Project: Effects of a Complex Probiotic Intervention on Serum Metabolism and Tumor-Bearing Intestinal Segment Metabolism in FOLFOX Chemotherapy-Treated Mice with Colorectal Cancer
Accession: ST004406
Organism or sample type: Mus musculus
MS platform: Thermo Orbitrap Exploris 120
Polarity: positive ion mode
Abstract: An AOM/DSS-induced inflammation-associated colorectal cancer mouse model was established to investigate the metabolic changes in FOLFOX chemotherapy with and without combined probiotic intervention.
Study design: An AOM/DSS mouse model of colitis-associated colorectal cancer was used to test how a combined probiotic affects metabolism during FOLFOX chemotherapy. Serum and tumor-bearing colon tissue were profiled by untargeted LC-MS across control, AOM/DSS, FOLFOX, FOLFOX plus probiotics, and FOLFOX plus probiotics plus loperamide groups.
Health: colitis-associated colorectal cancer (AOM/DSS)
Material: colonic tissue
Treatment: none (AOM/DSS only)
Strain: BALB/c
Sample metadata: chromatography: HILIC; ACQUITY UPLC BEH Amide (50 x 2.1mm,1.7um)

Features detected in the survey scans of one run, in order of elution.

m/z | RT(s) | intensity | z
784.076 | 39 | 3.8e5 | -
79.842 | 39 | 3.2e5 | -
783.070 | 39 | 2.6e5 | -
88.503 | 39 | 2.4e5 | -
189.895 | 39 | 2.0e5 | -
81.507 | 40 | 1.3e6 | -
738.506 | 40 | 1.2e6 | 1
773.527 | 40 | 1.1e6 | -
690.542 | 40 | 7.5e5 | -
81.842 | 40 | 5.6e5 | -
731.577 | 40 | 3.9e5 | -
82.953 | 40 | 3.4e5 | -
778.474 | 40 | 3.2e5 | -
80.066 | 40 | 3.2e5 | -
688.524 | 40 | 2.6e5 | -
302.305 | 40 | 2.0e5 | -
759.501 | 41 | 1.6e6 | -
366.336 | 41 | 1.1e6 | -
340.320 | 41 | 1.1e6 | -
770.510 | 41 | 9.5e5 | 1
674.510 | 41 | 8.4e5 | 1
256.299 | 41 | 5.2e5 | -
82.729 | 41 | 5.0e5 | -
81.171 | 41 | 3.6e5 | -
82.505 | 41 | 3.5e5 | -
82.840 | 41 | 2.5e5 | -
723.559 | 41 | 1.9e5 | -
262.139 | 41 | 1.8e5 | -
82.616 | 41 | 1.7e5 | -
318.279 | 41 | 2.0e6 | 1
704.557 | 41 | 1.3e6 | 1
184.206 | 41 | 9.6e5 | -
652.412 | 41 | 3.2e5 | -
180.086 | 41 | 2.4e5 | -
822.638 | 41 | 2.3e5 | -
331.197 | 41 | 2.0e5 | -
80.173 | 41 | 1.8e5 | -
80.177 | 41 | 1.2e5 | -
111.055 | 42 | 1.2e6 | -
228.268 | 42 | 6.1e5 | -
